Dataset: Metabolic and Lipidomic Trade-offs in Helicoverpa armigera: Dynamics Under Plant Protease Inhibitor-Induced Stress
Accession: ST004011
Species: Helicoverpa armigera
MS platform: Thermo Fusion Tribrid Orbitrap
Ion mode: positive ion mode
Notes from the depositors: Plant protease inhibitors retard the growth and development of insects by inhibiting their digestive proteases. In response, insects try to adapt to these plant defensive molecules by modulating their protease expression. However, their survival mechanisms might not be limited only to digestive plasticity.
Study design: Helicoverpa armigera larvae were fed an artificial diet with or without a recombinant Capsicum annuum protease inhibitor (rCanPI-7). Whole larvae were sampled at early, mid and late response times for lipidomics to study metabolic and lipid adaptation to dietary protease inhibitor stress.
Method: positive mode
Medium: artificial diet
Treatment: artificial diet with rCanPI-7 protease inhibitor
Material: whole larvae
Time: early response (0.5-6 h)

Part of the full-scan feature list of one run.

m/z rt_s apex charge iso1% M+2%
972.715 518 5.0e4 1 70 -
945.566 518 5.0e4 - - -
772.550 520 1.1e6 1 37 -
766.466 520 1.7e5 1 49 -
714.508 520 1.5e5 1 42 -
395.368 520 1.4e5 - - -
657.482 520 1.1e5 1 44 -
789.534 520 7.0e4 2 110 -
396.371 520 6.4e4 - - -
830.498 520 4.5e4 - - -
635.500 522 9.4e5 1 41 9
580.435 522 1.1e5 1 36 -
431.158 522 7.0e4 - - -
379.259 522 6.5e4 - - -
811.548 522 5.8e4 2 66 -
774.529 522 5.6e4 1 74 -
485.363 522 4.2e4 - - -
874.545 524 9.0e5 1 51 17
774.566 524 8.4e5 1 55 -
681.542 524 7.0e5 - - -
756.519 524 6.6e5 1 46 -
647.513 524 5.2e5 1 33 -
768.514 524 5.0e5 1 57 14
857.519 524 1.5e5 1 38 -
879.501 524 1.1e5 1 71 -
689.476 524 1.1e5 1 29 -
553.484 524 9.0e4 - - -
597.489 524 6.2e4 - - -
527.372 524 5.9e4 - - -
901.483 524 5.7e4 - - -
768.023 524 4.7e4 - - -
605.466 524 4.6e4 - - -
661.516 525 7.7e5 1 44 -
419.316 525 4.8e5 1 28 -
487.378 525 1.3e5 - - -
683.498 525 1.0e5 1 37 -
431.201 525 7.4e4 - - -
522.416 525 6.7e4 - - -
393.373 525 5.8e4 - - -
746.010 527 6.2e4 - - -
441.298 529 3.3e5 1 28 -
596.453 529 1.3e5 - - -
601.315 529 5.0e4 - - -
580.458 529 4.7e4 - - -
693.542 529 4.4e4 - - -
574.378 531 7.5e5 1 30 6
740.524 531 5.7e5 1 46 10
685.516 531 5.3e5 1 51 -
405.275 531 1.8e5 1 25 -
664.535 531 1.5e5 - - -
468.348 531 1.2e5 - - -
591.405 531 1.1e5 1 35 -
707.499 531 7.6e4 1 41 -
447.347 531 7.3e4 - - -
326.342 531 7.2e4 - - -
423.286 531 6.3e4 - - -
767.522 531 5.0e4 - - -
585.414 531 4.4e4 - - -
468.478 533 3.6e5 1 32 -
297.279 533 2.8e5 1 21 -
826.539 533 1.8e5 1 65 -
510.489 533 1.6e5 1 38 -
365.378 533 9.5e4 - - -
265.253 533 6.6e4 - - -
745.508 533 6.4e4 1 42 -
723.495 533 5.8e4 2 66 -
618.546 533 5.7e4 - - -
600.557 533 5.0e4 - - -
784.492 535 4.1e5 1 44 12
690.551 535 3.9e5 1 23 -
579.500 535 2.2e5 - - -
782.498 535 1.4e5 1 41 -
612.448 535 9.0e4 - - -
509.374 535 7.2e4 - - -
664.459 535 4.4e4 - - -
403.355 536 8.2e5 1 22 -
398.399 536 4.3e5 1 28 -
536.504 536 3.2e5 1 40 -
393.337 536 1.3e5 - - -
617.403 536 5.8e4 - - -
465.337 536 5.2e4 - - -
701.482 536 5.0e4 2 99 -
419.328 536 4.7e4 - - -
679.468 536 4.6e4 2 81 -
269.211 536 4.2e4 - - -
731.495 538 3.2e5 1 46 -
398.345 538 1.8e5 - - -
936.621 538 1.8e5 1 63 33
799.483 538 1.7e5 1 38 -
659.514 538 1.1e5 1 37 -
941.576 538 1.0e5 1 54 -
867.471 538 9.3e4 1 55 -
425.411 538 8.3e4 - - -
935.458 538 6.6e4 - - -
789.454 538 6.5e4 - - -
426.431 538 6.4e4 - - -
464.431 538 5.7e4 - - -
571.494 538 5.3e4 - - -
781.577 538 5.1e4 - - -
1003.445 538 4.8e4 - - -
586.505 540 1.0e6 1 41 7
786.529 540 2.6e5 1 49 -
778.560 540 7.4e4 - - -
687.566 540 7.0e4 - - -
437.435 540 4.9e4 - - -
681.429 540 4.3e4 - - -
551.468 542 4.6e5 1 39 7
597.510 542 1.8e5 1 36 -
429.337 542 6.5e4 - - -
420.405 542 6.5e4 - - -
651.460 542 6.0e4 - - -
665.548 542 5.4e4 - - -
976.653 542 4.5e4 - - -
980.689 542 4.5e4 - - -
752.523 544 7.5e5 1 46 11
820.607 544 2.6e5 1 45 16
760.493 544 1.6e5 1 56 20
716.568 544 1.3e5 1 40 -
500.468 544 1.1e5 1 31 -
399.348 544 9.5e4 - - -
365.305 544 6.7e4 - - -
620.495 544 5.4e4 - - -
683.559 544 5.0e4 - - -
623.509 544 4.8e4 - - -
710.477 544 4.6e4 - - -
520.400 544 4.2e4 - - -
760.593 544 4.2e4 - - -
684.542 544 4.2e4 - - -
802.539 546 9.1e5 1 50 -
498.488 546 7.9e5 1 33 7
639.458 546 1.2e5 1 43 -
493.350 546 5.5e4 - - -
824.521 546 4.5e4 - - -
488.395 547 1.2e5 - - -
569.478 547 9.1e4 - - -
547.520 547 7.7e4 - - -
611.499 547 6.4e4 - - -
536.431 547 4.5e4 - - -
592.464 549 2.4e5 - - -
615.424 549 1.6e5 1 38 -
505.290 549 9.7e4 - - -
582.473 549 8.4e4 - - -
433.332 549 5.3e4 - - -
562.556 549 4.9e4 - - -
689.497 549 4.4e4 - - -
610.468 551 4.4e5 1 38 9
742.584 551 2.8e5 1 50 -
758.474 551 1.7e5 1 45 -
599.429 551 9.1e4 - - -
354.373 551 7.6e4 - - -
601.445 551 7.6e4 - - -
667.416 551 7.2e4 - - -
707.445 551 5.9e4 - - -
786.566 551 5.2e4 - - -
431.388 551 5.1e4 - - -
525.452 551 4.7e4 - - -
407.388 553 6.1e5 1 26 -
637.516 553 3.3e5 1 41 -
595.412 553 2.9e5 1 35 -
595.494 553 1.9e5 1 36 -
747.539 553 1.3e5 1 55 -
573.430 553 1.2e5 - - -
780.456 553 9.0e4 1 41 -
502.448 553 6.9e4 - - -
633.450 553 6.8e4 - - -
770.535 553 5.9e4 - - -
359.352 553 5.1e4 - - -
528.439 553 4.9e4 - - -
451.426 553 4.7e4 - - -
343.300 553 4.7e4 - - -
640.535 553 4.4e4 - - -
523.355 555 7.4e5 1 37 7
407.367 555 6.5e5 1 33 -
800.522 555 5.3e5 1 56 -
530.457 555 4.5e5 1 40 -
529.437 555 3.3e5 1 40 11
645.471 555 3.2e5 1 40 -
429.371 555 2.6e5 1 30 -
640.515 555 1.8e5 - - -
442.405 555 1.8e5 - - -
649.516 555 1.7e5 1 52 -
424.415 555 1.6e5 1 30 -
868.509 555 9.3e4 1 45 -
429.351 555 8.4e4 - - -
830.555 555 5.1e4 - - -
963.691 555 4.9e4 - - -
707.496 555 4.7e4 - - -
702.508 557 6.1e5 1 41 13
540.427 557 3.3e5 1 29 -
434.307 557 9.4e4 - - -
777.585 557 7.4e4 - - -
778.497 557 6.9e4 1 44 -
692.495 557 5.8e4 3 86 -
366.373 557 5.5e4 - - -
702.864 557 5.1e4 - - -
353.232 557 5.0e4 - - -
788.582 557 4.8e4 - - -
758.534 559 7.1e5 1 47 11
615.369 559 3.1e5 1 45 -
590.478 559 2.4e5 1 35 -
855.500 559 1.9e5 1 50 -
691.564 559 8.1e4 - - -
885.468 559 5.5e4 - - -
579.462 559 4.5e4 - - -
715.540 559 4.3e4 - - -
649.502 560 1.2e6 1 39 8
850.545 560 9.1e5 1 49 14
407.291 560 4.3e5 1 23 -
644.547 560 3.2e5 1 45 -
833.518 560 2.3e5 1 49 -
670.469 560 2.2e5 - - -
900.561 560 1.7e5 1 46 -
619.480 560 1.3e5 - - -
732.518 560 1.2e5 1 35 -
672.569 560 9.7e4 - - -
639.532 560 9.3e4 - - -
961.577 560 7.6e4 - - -
972.714 560 5.8e4 1 58 -
975.733 560 4.9e4 - - -
917.439 560 4.4e4 - - -
687.461 560 4.2e4 - - -
631.481 562 2.3e5 1 39 -
584.489 562 1.8e5 1 45 -
877.483 562 1.0e5 1 48 -
609.509 562 8.5e4 - - -
507.441 562 8.0e4 - - -
991.671 562 6.2e4 - - -
724.491 562 5.8e4 - - -
977.671 562 5.4e4 1 64 -
421.329 562 5.2e4 - - -
590.448 562 4.6e4 - - -
596.438 562 4.4e4 - - -
368.389 564 6.3e5 1 23 -
881.516 564 3.5e5 - - -
859.534 564 2.5e5 1 50 18
635.525 564 1.7e5 1 38 -
556.422 564 6.9e4 - - -
971.485 564 6.7e4 - - -
659.498 564 6.0e4 - - -
414.431 564 5.4e4 - - -
883.521 564 4.7e4 - - -
670.563 566 1.1e6 1 47 -
661.529 566 7.7e5 1 37 -
395.388 566 6.2e5 1 34 -
647.487 566 6.2e5 1 44 -
615.499 566 5.0e5 1 37 8
822.563 566 3.6e5 - - -
642.531 566 2.9e5 1 41 -
611.509 566 2.0e5 - - -
903.498 566 1.5e5 - - -
697.573 566 1.5e5 - - -
691.492 566 1.3e5 - - -
677.547 566 1.2e5 1 45 -
379.259 566 8.7e4 - - -
623.509 566 7.8e4 - - -
683.511 566 7.6e4 - - -
568.457 566 6.8e4 - - -
620.509 566 5.6e4 - - -
468.390 566 5.2e4 - - -
439.426 566 5.2e4 - - -
1039.473 566 4.6e4 - - -
956.720 566 4.5e4 - - -
650.536 568 4.7e5 1 44 -
417.370 568 2.0e5 1 29 -
482.530 568 7.1e4 - - -
768.545 568 6.4e4 - - -
448.415 568 6.0e4 - - -
691.539 570 6.2e5 1 41 -
695.510 570 4.4e5 - - -
766.539 570 4.3e5 - - -
671.468 570 1.6e5 1 38 -
622.541 570 1.5e5 1 34 -
763.498 570 7.9e4 - - -
637.351 570 7.6e4 - - -
622.451 570 7.2e4 - - -
713.521 570 6.4e4 - - -
298.246 570 5.4e4 - - -
828.556 570 5.3e4 - - -
698.476 570 5.2e4 - - -
647.538 570 5.2e4 - - -
597.489 570 4.9e4 - - -
686.476 572 5.9e5 1 40 -
621.520 572 3.2e5 1 38 -
823.566 572 2.1e5 - - -
616.421 572 1.9e5 1 40 -
709.574 572 1.8e5 - - -
615.439 572 1.3e5 - - -
577.367 572 7.5e4 - - -
731.556 572 6.3e4 - - -
808.515 572 6.1e4 - - -
652.515 572 6.0e4 - - -
608.526 572 4.7e4 - - -
613.423 572 4.7e4 - - -
281.248 572 4.2e4 - - -
627.460 574 2.1e5 - - -
535.436 574 5.3e4 - - -
569.418 574 5.0e4 - - -
750.505 575 3.6e5 - - -
573.488 575 2.1e5 - - -
818.592 575 2.0e5 1 73 -
745.502 575 1.8e5 - - -
622.505 575 1.7e5 - - -
794.534 575 1.7e5 - - -
696.514 575 1.5e5 - - -
771.518 575 1.3e5 - - -
981.702 575 1.2e5 - - -
758.498 575 9.6e4 - - -
577.445 575 9.0e4 - - -
784.513 577 1.1e6 1 44 11
782.570 577 1.0e6 1 52 -
648.520 577 9.9e5 1 54 -
762.529 577 9.8e5 1 51 11
506.421 577 9.7e5 - - -
631.493 577 8.1e5 1 44 -
785.589 577 3.7e5 - - -
613.483 577 3.7e5 - - -
482.494 577 3.6e5 - - -
605.476 577 3.5e5 1 49 -
523.436 577 3.4e5 - - -
599.504 577 3.4e5 1 17 -
629.476 577 3.3e5 1 46 -
464.143 577 3.3e5 - - -
405.275 577 3.1e5 - - -
319.284 577 2.9e5 1 31 -
793.499 577 2.7e5 1 53 -
545.418 577 2.6e5 1 47 -
614.485 577 2.6e5 - - -
767.484 577 2.5e5 - - -
293.211 577 2.4e5 - - -
412.415 577 2.4e5 1 30 -
767.542 577 2.4e5 - - -
614.573 577 2.2e5 - - -
976.746 577 2.2e5 - - -
524.440 577 2.0e5 - - -
806.495 577 2.0e5 1 49 -
533.432 577 1.9e5 - - -
603.460 577 1.7e5 1 55 -
669.450 577 1.7e5 - - -
479.371 577 1.7e5 - - -
796.548 577 1.6e5 - - -
761.588 577 1.5e5 - - -
498.902 577 1.5e5 - - -
676.536 577 1.4e5 - - -
628.463 577 1.4e5 - - -
555.355 577 1.2e5 - - -
521.457 577 1.2e5 - - -
815.555 577 1.2e5 - - -
595.434 577 1.1e5 - - -
572.489 577 9.9e4 - - -
470.363 577 9.5e4 - - -
790.590 577 9.0e4 - - -
336.311 577 8.8e4 - - -
546.489 577 7.6e4 - - -
291.196 577 7.5e4 - - -
512.474 579 8.4e5 1 38 -
703.539 579 3.6e5 1 43 -
684.484 579 2.7e5 - - -
707.495 579 2.6e5 - - -
472.387 579 2.5e5 - - -
511.377 579 2.3e5 - - -
759.574 579 2.0e5 - - -
434.397 579 1.8e5 - - -
870.550 579 1.6e5 - - -
784.491 579 1.5e5 - - -
527.349 579 1.4e5 - - -
534.461 579 1.3e5 - - -
680.482 579 1.3e5 - - -
828.478 579 1.2e5 - - -
965.706 579 1.0e5 - - -
815.482 579 1.0e5 - - -
979.686 579 1.0e5 - - -
561.450 579 9.8e4 - - -
423.275 579 7.8e4 - - -
712.492 581 1.0e6 1 56 -
1045.983 581 3.6e5 1 75 -
549.452 581 2.3e5 - - -
547.434 581 1.7e5 - - -
621.448 581 1.7e5 - - -
541.466 581 1.5e5 - - -
785.545 581 1.4e5 - - -
762.508 583 7.4e5 1 51 -
733.511 583 3.1e5 - - -
512.546 583 3.0e5 - - -
602.409 583 2.9e5 - - -
713.536 583 2.2e5 - - -
516.440 583 1.6e5 - - -
512.586 583 1.4e5 - - -
782.535 583 1.3e5 - - -
673.483 583 9.7e4 - - -
467.803 583 9.7e4 - - -
657.508 585 7.3e5 - - -
613.445 585 4.1e5 - - -
844.509 585 1.4e5 1 52 -
608.489 586 5.0e5 1 47 -
573.450 586 4.7e5 1 40 -
571.433 586 2.4e5 - - -
542.478 586 2.0e5 - - -
533.457 586 1.9e5 - - -
864.561 586 1.5e5 - - -
804.603 586 1.2e5 - - -
